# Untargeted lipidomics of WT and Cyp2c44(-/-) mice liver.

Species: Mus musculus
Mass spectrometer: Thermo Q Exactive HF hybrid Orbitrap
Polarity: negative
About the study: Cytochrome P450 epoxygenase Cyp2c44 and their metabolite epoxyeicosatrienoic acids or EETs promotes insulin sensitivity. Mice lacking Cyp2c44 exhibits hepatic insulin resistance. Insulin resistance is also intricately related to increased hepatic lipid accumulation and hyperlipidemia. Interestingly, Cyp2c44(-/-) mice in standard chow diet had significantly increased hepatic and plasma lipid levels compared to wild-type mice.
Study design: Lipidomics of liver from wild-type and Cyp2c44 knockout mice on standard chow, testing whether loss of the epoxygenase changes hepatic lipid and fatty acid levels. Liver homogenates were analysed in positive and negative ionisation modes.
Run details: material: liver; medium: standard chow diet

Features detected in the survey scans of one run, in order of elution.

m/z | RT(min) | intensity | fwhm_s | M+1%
1001.5646 | 4.30 | 6.6e5 | 7 | 51
492.3342 | 4.30 | 2.7e5 | 7 | -
489.2776 | 4.30 | 2.0e5 | 6 | -
592.2657 | 4.32 | 5.3e5 | 7 | -
486.3437 | 4.32 | 4.1e5 | 11 | 32
568.2653 | 4.32 | 3.1e5 | 8 | -
509.2678 | 4.32 | 1.5e5 | 6 | -
304.2372 | 4.32 | 1.2e5 | 10 | -
529.3042 | 4.32 | 1.1e5 | 7 | -
499.3075 | 4.34 | 2.7e5 | 7 | -
359.2235 | 4.34 | 2.7e5 | 8 | -
662.9511 | 4.34 | 2.0e5 | 7 | -
389.2337 | 4.34 | 1.8e5 | 7 | -
423.3122 | 4.34 | 1.8e5 | 26 | -
528.3094 | 4.36 | 1.8e5 | 7 | -
977.5642 | 4.36 | 1.3e5 | 5 | -
369.3016 | 4.38 | 1.3e6 | 7 | 21
395.3173 | 4.38 | 3.5e5 | 11 | 24
656.3184 | 4.38 | 2.8e5 | 6 | 38
578.3028 | 4.38 | 1.7e5 | 6 | 41
371.2597 | 4.40 | 6.4e5 | 13 | -
468.3335 | 4.40 | 5.0e5 | 6 | 29
953.5649 | 4.40 | 2.3e5 | 5 | 57
498.3215 | 4.40 | 1.3e5 | 5 | -
335.2240 | 4.40 | 1.2e5 | 8 | -
305.1764 | 4.40 | 1.1e5 | 19 | -
311.2601 | 4.42 | 4.9e5 | 7 | 20
381.3018 | 4.42 | 4.9e5 | 6 | 24
493.2636 | 4.42 | 4.3e5 | 6 | 32
544.2663 | 4.42 | 3.8e5 | 6 | 25
552.2741 | 4.42 | 3.7e5 | 6 | -
430.3172 | 4.42 | 2.1e5 | 9 | -
621.3049 | 4.42 | 1.2e5 | 13 | -
325.1851 | 4.44 | 3.7e5 | 6 | -
317.2129 | 4.46 | 3.6e5 | 8 | -
371.3175 | 4.46 | 2.3e5 | 9 | 25
620.2605 | 4.46 | 1.3e5 | 5 | -
411.3123 | 4.48 | 7.8e5 | 12 | 30
594.2811 | 4.48 | 1.3e5 | 5 | -
429.3227 | 4.48 | 1.2e5 | 51 | -
469.3540 | 4.50 | 6.8e5 | 9 | 29
568.2654 | 4.50 | 3.2e5 | 8 | 36
313.2757 | 4.50 | 3.0e5 | 9 | -
412.2533 | 4.50 | 2.7e5 | 6 | 39
1001.5647 | 4.50 | 2.2e5 | 5 | -
372.2632 | 4.50 | 1.9e5 | 12 | -
343.2858 | 4.50 | 1.7e5 | 6 | -
355.2497 | 4.50 | 1.6e5 | 7 | -
1027.5805 | 4.50 | 1.3e5 | 5 | -
531.2883 | 4.50 | 1.1e5 | 5 | -
1019.6118 | 4.52 | 8.7e5 | 6 | 54
1083.6640 | 4.52 | 7.7e5 | 5 | 55
632.3181 | 4.52 | 6.2e5 | 7 | 31
379.2861 | 4.52 | 4.5e5 | 8 | 24
243.1966 | 4.52 | 4.4e5 | 7 | -
554.3026 | 4.52 | 3.1e5 | 7 | 25
504.3096 | 4.52 | 2.9e5 | 7 | 31
1045.6277 | 4.52 | 2.0e5 | 5 | -
441.3228 | 4.54 | 4.7e5 | 26 | 36
407.2924 | 4.54 | 1.8e5 | 6 | -
611.4164 | 4.54 | 1.2e5 | 68 | 40
552.3319 | 4.56 | 3.7e5 | 7 | -
341.2704 | 4.58 | 2.6e5 | 7 | 26
471.3487 | 4.58 | 2.1e5 | 5 | -
527.3587 | 4.58 | 1.9e5 | 42 | 30
512.3622 | 4.58 | 1.1e5 | 13 | -
571.2891 | 4.60 | 1.2e6 | 7 | 31
395.3173 | 4.60 | 2.6e5 | 8 | 29
542.3480 | 4.60 | 1.6e5 | 6 | -
496.2689 | 4.62 | 1.3e6 | 7 | 28
313.2395 | 4.62 | 8.4e5 | 7 | 20
397.1692 | 4.62 | 1.1e5 | 5 | -
345.2443 | 4.64 | 6.5e5 | 9 | -
317.2130 | 4.64 | 5.0e5 | 7 | -
434.2375 | 4.64 | 4.4e5 | 5 | -
544.2664 | 4.64 | 4.1e5 | 6 | 24
528.2738 | 4.64 | 3.3e5 | 5 | -
371.2599 | 4.66 | 4.9e5 | 12 | -
953.5649 | 4.66 | 2.3e5 | 5 | -
392.2927 | 4.66 | 1.1e5 | 6 | -
524.3370 | 4.66 | 1.1e5 | 6 | -
456.3337 | 4.68 | 1.1e6 | 6 | 29
293.2129 | 4.70 | 5.1e5 | 7 | 22
1021.6279 | 4.70 | 1.7e5 | 5 | -
411.2163 | 4.70 | 1.1e5 | 5 | -
464.2787 | 4.70 | 1.1e5 | 7 | -
438.2632 | 4.72 | 1.0e6 | 6 | 22
341.2131 | 4.72 | 8.8e5 | 6 | 26
658.3343 | 4.72 | 4.2e5 | 7 | 37
257.2126 | 4.72 | 3.1e5 | 8 | -
580.3184 | 4.72 | 1.8e5 | 5 | -
406.2735 | 4.72 | 1.4e5 | 6 | -
362.2381 | 4.74 | 1.3e6 | 6 | 19
347.2599 | 4.74 | 1.2e6 | 6 | 23
493.2970 | 4.74 | 1.8e5 | 6 | -
461.2682 | 4.77 | 1.5e5 | 10 | -
225.0132 | 4.77 | 1.2e5 | 27 | -
303.2010 | 4.80 | 1.2e5 | 10 | -
552.3320 | 4.82 | 1.4e6 | 7 | 33
339.2009 | 4.82 | 9.9e5 | 9 | 22
269.2127 | 4.84 | 1.3e6 | 6 | 17
323.2602 | 4.84 | 1.1e6 | 7 | 22
317.2131 | 4.84 | 9.7e5 | 5 | 23
597.3052 | 4.84 | 6.8e5 | 7 | 32
640.3627 | 4.84 | 5.6e5 | 6 | -
469.3332 | 4.84 | 3.7e5 | 5 | -
669.3259 | 4.84 | 1.2e5 | 8 | -
522.2845 | 4.86 | 5.2e5 | 7 | 30
570.2817 | 4.86 | 1.7e5 | 6 | -
339.2549 | 4.88 | 1.9e5 | 7 | -
366.2653 | 4.88 | 1.7e5 | 5 | -
311.2602 | 4.88 | 1.5e5 | 8 | -
506.2893 | 4.90 | 1.3e6 | 6 | 28
509.2891 | 4.90 | 9.9e5 | 7 | 30
381.3020 | 4.90 | 5.0e5 | 7 | 25
321.2444 | 4.90 | 3.6e5 | 7 | 23
445.2730 | 4.90 | 1.2e5 | 10 | -
337.2066 | 4.92 | 5.1e5 | 5 | -
374.3284 | 4.92 | 1.2e5 | 5 | -
373.2754 | 4.94 | 7.8e5 | 6 | 25
479.3384 | 4.94 | 1.9e5 | 6 | 29
554.3451 | 4.94 | 1.2e5 | 7 | -
271.2281 | 4.96 | 4.3e5 | 8 | 19
490.2966 | 4.96 | 3.2e5 | 6 | -
373.1663 | 4.96 | 1.8e5 | 6 | -
347.2599 | 4.98 | 7.0e5 | 11 | -
614.3464 | 4.98 | 6.1e5 | 6 | 39
608.3186 | 4.98 | 5.8e5 | 7 | 33
480.2739 | 4.98 | 5.5e5 | 6 | 24
1035.6646 | 4.98 | 5.1e5 | 5 | 51
264.1608 | 4.98 | 4.3e5 | 21 | 20
480.3099 | 4.98 | 3.1e5 | 6 | -
530.3032 | 4.98 | 2.8e5 | 6 | -
552.3098 | 4.98 | 2.5e5 | 6 | -
418.3083 | 4.98 | 1.4e5 | 6 | -
384.2553 | 5.00 | 4.1e5 | 5 | 38
590.3116 | 5.00 | 2.1e5 | 7 | -
393.3018 | 5.00 | 1.4e5 | 8 | -
345.2442 | 5.01 | 3.9e5 | 7 | 25
451.3436 | 5.01 | 3.8e5 | 9 | 28
535.2934 | 5.01 | 3.8e5 | 5 | 27
550.3521 | 5.01 | 3.0e5 | 5 | 47
784.4268 | 5.03 | 2.7e5 | 8 | 41
798.4424 | 5.03 | 2.2e5 | 7 | 44
954.4472 | 5.03 | 1.6e5 | 20 | -
494.2894 | 5.03 | 1.4e5 | 5 | -
444.3339 | 5.05 | 8.9e5 | 6 | 26
299.0966 | 5.05 | 2.5e5 | 5 | -
344.0940 | 5.05 | 1.5e5 | 5 | -
539.3218 | 5.05 | 1.4e5 | 14 | -
450.2633 | 5.05 | 1.2e5 | 6 | -
650.3686 | 5.05 | 1.1e5 | 6 | -
339.2007 | 5.07 | 2.8e5 | 5 | -
301.2391 | 5.07 | 1.1e5 | 14 | -
526.2946 | 5.09 | 1.2e6 | 5 | 30
532.3050 | 5.09 | 6.7e5 | 6 | 32
460.2839 | 5.09 | 2.7e5 | 6 | -
392.2640 | 5.09 | 1.9e5 | 6 | -
423.3485 | 5.09 | 1.7e5 | 15 | -
664.3837 | 5.09 | 1.2e5 | 5 | -
299.2599 | 5.12 | 7.0e5 | 6 | 20
616.3615 | 5.13 | 1.4e6 | 6 | 34
509.2891 | 5.13 | 4.1e5 | 6 | 23
520.2662 | 5.13 | 2.7e5 | 5 | -
337.2758 | 5.13 | 1.8e5 | 5 | -
768.3947 | 5.13 | 1.3e5 | 10 | -
466.2963 | 5.13 | 1.3e5 | 5 | -
696.3730 | 5.15 | 4.7e5 | 7 | 36
383.2810 | 5.15 | 4.0e5 | 12 | 25
973.6275 | 5.15 | 2.3e5 | 5 | 52
409.2367 | 5.15 | 1.4e5 | 7 | -
710.3891 | 5.15 | 1.4e5 | 6 | -
634.3341 | 5.17 | 6.1e5 | 5 | 27
506.2890 | 5.17 | 3.6e5 | 5 | -
1010.5113 | 5.17 | 2.0e5 | 15 | 51
325.2754 | 5.17 | 1.8e5 | 10 | -
923.4607 | 5.17 | 1.3e5 | 17 | 38
572.3842 | 5.17 | 1.2e5 | 5 | -
891.4704 | 5.17 | 1.0e5 | 11 | -
1087.6956 | 5.19 | 7.1e5 | 3 | -
594.3406 | 5.19 | 4.2e5 | 6 | 33
506.3239 | 5.19 | 3.5e5 | 5 | -
556.3185 | 5.19 | 3.0e5 | 5 | 44
437.3279 | 5.19 | 1.7e5 | 7 | -
443.3012 | 5.19 | 1.6e5 | 5 | -
416.2810 | 5.21 | 6.4e5 | 5 | -
1558.0142 | 5.23 | 4.5e5 | 4 | -
319.2282 | 5.23 | 2.4e5 | 7 | -
540.5536 | 5.25 | 1.1e6 | 7 | -
470.3484 | 5.25 | 5.2e5 | 7 | 34
544.4778 | 5.25 | 4.6e5 | 5 | -
1025.6348 | 5.25 | 3.4e5 | 5 | 37
258.9161 | 5.25 | 3.2e5 | 4 | -
510.2846 | 5.25 | 3.2e5 | 8 | -
584.3556 | 5.25 | 2.6e5 | 5 | -
300.9664 | 5.25 | 2.2e5 | 8 | -
258.9247 | 5.25 | 2.2e5 | 4 | -
582.3407 | 5.25 | 2.0e5 | 5 | -
259.1673 | 5.25 | 1.8e5 | 5 | -
540.5779 | 5.27 | 9.6e5 | 7 | -
336.2551 | 5.27 | 4.9e5 | 5 | -
968.6151 | 5.27 | 4.1e5 | 4 | -
584.3209 | 5.27 | 1.8e5 | 8 | -
624.2911 | 5.27 | 1.4e5 | 8 | -
432.3334 | 5.28 | 5.4e5 | 5 | -
540.2399 | 5.28 | 5.0e5 | 8 | -
398.2703 | 5.28 | 3.2e5 | 7 | -
1103.6501 | 5.28 | 2.9e5 | 7 | 61
488.3590 | 5.28 | 2.2e5 | 10 | -
345.2439 | 5.30 | 1.2e6 | 4 | -
395.3169 | 5.30 | 6.9e5 | 8 | 29
552.2935 | 5.30 | 2.7e5 | 4 | -
423.3117 | 5.30 | 1.7e5 | 6 | -
510.3875 | 5.30 | 1.4e5 | 5 | -
200.1195 | 5.30 | 1.2e5 | 26 | -
655.4768 | 5.30 | 1.1e5 | 5 | -
275.2019 | 5.32 | 1.1e6 | 6 | -
413.3280 | 5.32 | 5.4e5 | 6 | -
656.3786 | 5.32 | 4.7e5 | 5 | -
467.3386 | 5.32 | 3.4e5 | 7 | -
1119.6848 | 5.32 | 2.1e5 | 6 | -
722.3901 | 5.32 | 1.7e5 | 5 | -
639.4481 | 5.32 | 1.4e5 | 22 | -
482.3576 | 5.32 | 1.2e5 | 25 | -
583.3849 | 5.32 | 1.1e5 | 14 | -
407.3170 | 5.34 | 8.7e5 | 6 | -
439.3429 | 5.34 | 6.4e5 | 9 | -
642.3616 | 5.34 | 6.2e5 | 6 | -
922.4581 | 5.34 | 4.6e5 | 19 | -
341.3065 | 5.34 | 3.8e5 | 6 | -
1010.5101 | 5.34 | 2.4e5 | 7 | 52
375.1279 | 5.34 | 2.1e5 | 3 | -
285.2437 | 5.34 | 1.9e5 | 7 | -
954.4466 | 5.34 | 1.3e5 | 11 | -
712.4049 | 5.36 | 1.2e6 | 6 | 39
931.5804 | 5.36 | 8.8e5 | 5 | 61
726.4198 | 5.36 | 6.6e5 | 6 | 38
225.1135 | 5.36 | 1.1e5 | 26 | -
520.2654 | 5.38 | 9.1e5 | 9 | 27
566.2742 | 5.38 | 3.8e5 | 7 | 39
552.2051 | 5.38 | 3.4e5 | 6 | -
469.2820 | 5.38 | 3.0e5 | 5 | -
927.5465 | 5.38 | 2.1e5 | 6 | -
524.2995 | 5.38 | 2.1e5 | 5 | -
536.2407 | 5.38 | 1.4e5 | 8 | -
906.4622 | 5.38 | 1.4e5 | 11 | -
256.2364 | 5.38 | 1.3e5 | 7 | -
1426.9131 | 5.40 | 7.9e5 | 6 | 73
371.3168 | 5.40 | 1.2e5 | 7 | -
572.3830 | 5.42 | 8.5e5 | 6 | -
634.3732 | 5.42 | 3.3e5 | 6 | -
514.3744 | 5.42 | 3.0e5 | 9 | -
1087.6956 | 5.44 | 1.4e6 | 5 | 61
638.3673 | 5.44 | 1.3e6 | 9 | 34
506.3253 | 5.44 | 5.7e5 | 6 | 28
466.2934 | 5.44 | 4.1e5 | 7 | 35
452.2202 | 5.44 | 3.3e5 | 5 | -
319.2283 | 5.44 | 2.9e5 | 6 | -
610.3368 | 5.44 | 2.1e5 | 5 | -
452.3471 | 5.44 | 2.1e5 | 5 | -
568.3267 | 5.44 | 1.8e5 | 6 | -
989.5844 | 5.44 | 1.6e5 | 5 | -
528.3097 | 5.46 | 1.0e6 | 6 | 30
554.3091 | 5.46 | 5.9e5 | 7 | 31
634.3336 | 5.46 | 5.0e5 | 6 | 37
556.3174 | 5.46 | 3.6e5 | 6 | -
684.4094 | 5.46 | 1.7e5 | 22 | 47
682.3942 | 5.46 | 1.4e5 | 8 | -
438.3667 | 5.46 | 1.2e5 | 7 | -
437.2681 | 5.48 | 6.6e5 | 5 | -
650.3677 | 5.48 | 4.9e5 | 6 | 37
447.2764 | 5.48 | 4.6e5 | 5 | -
437.2468 | 5.48 | 3.7e5 | 6 | -
923.4607 | 5.48 | 2.1e5 | 19 | -
668.3788 | 5.48 | 1.8e5 | 5 | -
948.4738 | 5.48 | 1.5e5 | 23 | 64
470.3577 | 5.48 | 1.2e5 | 5 | -
257.2125 | 5.48 | 1.1e5 | 13 | -
368.2809 | 5.50 | 7.9e5 | 5 | -
321.2112 | 5.50 | 6.8e5 | 5 | -
738.4207 | 5.50 | 1.6e5 | 6 | -
698.4250 | 5.50 | 1.2e5 | 12 | -
564.3311 | 5.52 | 2.4e5 | 5 | -
676.3837 | 5.52 | 1.6e5 | 14 | -
350.2707 | 5.54 | 8.8e5 | 5 | -
458.2744 | 5.54 | 7.7e5 | 5 | -
752.4359 | 5.54 | 7.0e5 | 7 | 43
423.3486 | 5.54 | 6.1e5 | 6 | -
546.3188 | 5.54 | 3.4e5 | 5 | -
484.3303 | 5.54 | 3.3e5 | 6 | -
857.4298 | 5.54 | 1.9e5 | 6 | -
931.5810 | 5.55 | 8.6e5 | 7 | 47
550.3161 | 5.55 | 5.4e5 | 9 | 29
964.6402 | 5.55 | 3.3e5 | 5 | -
384.2581 | 5.55 | 2.1e5 | 6 | -
578.2179 | 5.55 | 2.0e5 | 6 | -
417.2865 | 5.55 | 1.3e5 | 5 | -
562.2537 | 5.55 | 1.3e5 | 8 | -
620.3574 | 5.55 | 1.3e5 | 7 | -
504.3101 | 5.57 | 1.1e6 | 6 | 30
546.2816 | 5.57 | 9.4e5 | 9 | 24
1436.8968 | 5.57 | 8.0e5 | 5 | 81
421.3333 | 5.57 | 5.2e5 | 8 | 27
321.2442 | 5.57 | 3.2e5 | 6 | -
506.3264 | 5.57 | 2.8e5 | 7 | -
979.5783 | 5.57 | 2.6e5 | 7 | -
999.6434 | 5.57 | 2.4e5 | 11 | 55
592.2872 | 5.57 | 1.9e5 | 6 | -
282.2524 | 5.57 | 1.1e5 | 66 | -
584.3569 | 5.59 | 1.1e6 | 5 | 31
599.3206 | 5.59 | 6.1e5 | 6 | -
987.6431 | 5.59 | 1.2e5 | 8 | -
562.3149 | 5.61 | 1.5e6 | 7 | 28
353.3068 | 5.61 | 9.7e5 | 6 | 20
666.3626 | 5.61 | 4.6e5 | 9 | 32
580.3266 | 5.61 | 3.4e5 | 7 | -
634.3727 | 5.61 | 1.6e5 | 5 | -
650.3678 | 5.63 | 9.4e5 | 6 | 32
652.3832 | 5.63 | 5.4e5 | 6 | -
492.3100 | 5.63 | 2.6e5 | 8 | -
525.3057 | 5.63 | 1.5e5 | 7 | -
339.2337 | 5.65 | 6.5e5 | 5 | -
557.3627 | 5.65 | 5.4e5 | 6 | 30
251.2020 | 5.65 | 3.7e5 | 5 | -
351.1281 | 5.65 | 2.9e5 | 5 | -
668.3785 | 5.65 | 2.4e5 | 5 | -
396.1251 | 5.65 | 1.5e5 | 5 | -
438.3670 | 5.65 | 1.3e5 | 10 | -
588.3310 | 5.65 | 1.2e5 | 5 | -
413.2462 | 5.67 | 5.5e5 | 9 | -
423.2760 | 5.67 | 3.2e5 | 9 | -
676.4196 | 5.67 | 2.6e5 | 6 | -
666.3982 | 5.69 | 6.2e5 | 6 | -
622.3354 | 5.69 | 2.4e5 | 7 | -
680.3783 | 5.69 | 2.3e5 | 7 | -
681.2968 | 5.71 | 1.2e6 | 3 | -
355.3225 | 5.71 | 8.3e5 | 7 | -
690.3989 | 5.71 | 6.6e5 | 10 | 50
496.3051 | 5.71 | 5.3e5 | 6 | 49
509.3853 | 5.73 | 1.3e6 | 7 | 39
411.3489 | 5.73 | 1.3e6 | 7 | 28
511.4009 | 5.73 | 1.2e6 | 7 | -
473.2834 | 5.73 | 1.1e6 | 7 | 33
539.3962 | 5.73 | 1.1e6 | 7 | 32
483.3696 | 5.73 | 9.7e5 | 9 | 29
385.2605 | 5.73 | 9.6e5 | 4 | -
497.3855 | 5.73 | 9.3e5 | 7 | 34
283.1919 | 5.73 | 9.0e5 | 8 | -
576.3307 | 5.73 | 8.3e5 | 8 | -
541.4121 | 5.73 | 8.1e5 | 7 | 38
439.3435 | 5.73 | 7.8e5 | 9 | -
525.3814 | 5.73 | 7.7e5 | 7 | 17
339.1915 | 5.73 | 7.5e5 | 4 | -
427.3435 | 5.73 | 7.5e5 | 9 | 28
413.3643 | 5.73 | 7.3e5 | 7 | 26
455.3755 | 5.73 | 7.2e5 | 7 | -
425.3283 | 5.73 | 6.8e5 | 7 | 30
441.3593 | 5.73 | 6.6e5 | 8 | 27
469.3543 | 5.73 | 6.5e5 | 7 | 30
329.1614 | 5.73 | 6.4e5 | 7 | -
597.4373 | 5.73 | 6.3e5 | 8 | -
495.3700 | 5.73 | 6.1e5 | 7 | 38
375.1669 | 5.73 | 6.0e5 | 7 | -
446.1406 | 5.73 | 6.0e5 | 5 | -
315.1458 | 5.73 | 6.0e5 | 8 | -
451.3436 | 5.73 | 5.8e5 | 11 | 32
595.4218 | 5.73 | 5.5e5 | 7 | 37
419.1934 | 5.73 | 5.5e5 | 5 | -
579.4269 | 5.73 | 5.4e5 | 7 | 31
569.4063 | 5.73 | 5.3e5 | 7 | -
389.1828 | 5.73 | 5.3e5 | 7 | -
565.4113 | 5.73 | 5.3e5 | 7 | 37
527.3954 | 5.73 | 5.2e5 | 8 | 36
311.2236 | 5.73 | 5.2e5 | 7 | -
395.3173 | 5.73 | 5.2e5 | 8 | -
485.3854 | 5.73 | 5.1e5 | 7 | -
467.3380 | 5.73 | 5.1e5 | 7 | -
481.3546 | 5.73 | 4.9e5 | 7 | -
596.3570 | 5.73 | 4.8e5 | 21 | -
479.3747 | 5.73 | 4.8e5 | 8 | -
639.4480 | 5.73 | 4.7e5 | 7 | 28
555.4271 | 5.73 | 4.5e5 | 7 | -
471.3702 | 5.73 | 4.4e5 | 10 | -
546.3200 | 5.73 | 4.3e5 | 3 | -
387.1673 | 5.73 | 4.2e5 | 7 | -
503.3158 | 5.73 | 4.2e5 | 4 | -
641.4631 | 5.73 | 4.1e5 | 7 | 33
441.3226 | 5.73 | 4.1e5 | 7 | -
535.4012 | 5.73 | 4.1e5 | 7 | -
625.4309 | 5.73 | 4.1e5 | 7 | -
373.1873 | 5.73 | 4.0e5 | 8 | -
581.4065 | 5.73 | 4.0e5 | 7 | -
461.2406 | 5.73 | 3.9e5 | 7 | -
537.3810 | 5.73 | 3.9e5 | 7 | -
431.2294 | 5.73 | 3.9e5 | 7 | -
511.3665 | 5.73 | 3.9e5 | 7 | -
653.4635 | 5.73 | 3.8e5 | 8 | -
613.4322 | 5.73 | 3.8e5 | 7 | -
594.3407 | 5.73 | 3.7e5 | 7 | -
551.3967 | 5.73 | 3.7e5 | 8 | -
